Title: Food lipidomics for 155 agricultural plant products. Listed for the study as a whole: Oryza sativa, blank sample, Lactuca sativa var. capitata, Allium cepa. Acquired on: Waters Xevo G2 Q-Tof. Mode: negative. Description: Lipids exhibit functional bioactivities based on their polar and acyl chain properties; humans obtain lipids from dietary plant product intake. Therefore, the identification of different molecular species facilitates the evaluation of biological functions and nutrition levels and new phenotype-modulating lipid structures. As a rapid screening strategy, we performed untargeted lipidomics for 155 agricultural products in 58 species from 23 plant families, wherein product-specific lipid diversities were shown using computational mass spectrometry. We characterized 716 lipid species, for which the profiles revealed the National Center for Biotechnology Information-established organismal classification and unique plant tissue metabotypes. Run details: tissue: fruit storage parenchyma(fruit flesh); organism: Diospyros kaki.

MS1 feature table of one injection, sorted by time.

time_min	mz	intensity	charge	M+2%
5.01	816.584	2.5e2	-	-
5.01	116.929	1.3e2	-	-
5.02	949.603	2.3e2	-	-
5.02	964.564	2.0e2	-	-
5.02	199.802	1.9e2	-	-
5.02	136.049	1.3e2	-	-
5.03	261.892	1.4e2	-	-
5.03	691.448	1.8e2	-	-
5.03	320.719	3.8e2	-	-
5.03	1008.516	3.5e2	-	-
5.04	923.580	1.3e2	-	-
5.04	299.201	3.3e2	-	-
5.04	159.977	1.4e2	-	-
5.05	1043.686	2.9e2	1	-
5.05	894.672	1.4e2	-	-
5.05	695.469	4.5e2	-	-
5.05	946.598	3.6e2	-	-
5.05	142.884	2.3e2	-	-
5.05	904.673	2.1e2	-	-
5.05	930.579	2.0e2	-	-
5.05	1006.555	1.6e2	-	-
5.06	912.702	2.3e2	-	-
5.06	959.630	1.8e2	-	-
5.06	146.968	1.5e2	-	-
5.06	119.025	1.4e2	-	-
5.06	877.661	2.9e2	-	-
5.06	868.634	2.5e2	-	-
5.06	832.592	2.5e2	-	-
5.06	123.056	2.1e2	-	-
5.07	219.844	4.4e2	-	-
5.07	912.682	2.1e2	-	-
5.07	134.034	1.4e2	-	-
5.07	784.573	1.4e2	-	-
5.07	958.625	1.2e2	-	-
5.07	990.630	3.6e2	-	-
5.07	693.433	1.3e2	-	-
5.08	840.583	4.0e2	-	-
5.08	146.878	1.6e2	-	-
5.08	842.597	4.4e2	-	-
5.08	1043.682	4.1e2	-	-
5.08	107.026	2.1e2	-	-
5.09	148.049	3.5e2	-	-
5.09	946.580	3.4e2	-	-
5.09	219.847	2.8e2	-	-
5.09	144.924	2.7e2	-	-
5.09	200.861	2.5e2	-	-
5.09	221.838	2.1e2	-	-
5.09	847.583	1.7e2	-	-
5.09	133.017	1.1e2	-	-
5.10	833.599	3.0e2	-	-
5.10	697.478	2.8e2	-	-
5.10	671.455	2.0e2	-	-
5.10	828.567	1.5e2	-	-
5.10	322.718	2.7e2	-	-
5.10	841.569	2.3e2	-	-
5.10	146.965	2.1e2	-	-
5.10	691.456	2.1e2	-	-
5.10	695.472	4.7e2	-	-
5.10	485.281	1.1e2	-	-
5.11	159.974	2.7e2	-	-
5.11	924.611	2.5e2	-	-
5.11	858.625	2.1e2	-	-
5.11	861.640	9.9e1	-	-
5.11	299.203	1.7e2	-	-
5.11	843.601	1.2e2	-	-
5.11	106.043	1.2e2	-	-
5.12	199.805	3.3e2	-	-
5.12	133.013	2.4e2	-	-
5.12	318.716	1.5e2	-	-
5.12	221.844	4.6e2	-	-
5.12	891.641	4.0e2	-	-
5.12	144.881	3.3e2	-	-
5.12	804.567	3.2e2	-	-
5.13	695.461	2.9e2	-	-
5.13	834.621	2.6e2	-	-
5.13	144.922	1.9e2	-	-
5.14	696.465	2.7e2	-	-
5.14	130.040	2.5e2	-	-
5.14	627.564	3.7e2	-	-
5.14	257.819	2.7e2	-	-
5.14	601.535	2.2e2	-	-
5.14	148.048	1.4e2	-	-
5.15	106.040	2.6e2	-	-
5.15	669.447	3.6e2	1	-
5.16	322.718	3.8e2	-	-
5.16	124.048	1.9e2	-	-
5.16	219.845	4.3e2	-	-
5.16	796.570	1.5e2	-	-
5.17	697.482	2.1e2	-	-
5.17	759.572	1.8e2	-	-
5.17	724.537	3.9e2	-	-
5.18	136.050	1.6e2	-	-
5.18	144.882	3.1e2	-	-
5.18	200.858	3.9e2	-	-
5.18	695.464	3.2e2	-	-
5.18	146.964	2.0e2	-	-
5.19	115.003	1.3e2	-	-
5.19	868.594	1.1e2	-	-
5.19	669.441	3.4e2	-	-
5.19	299.204	2.6e2	-	-
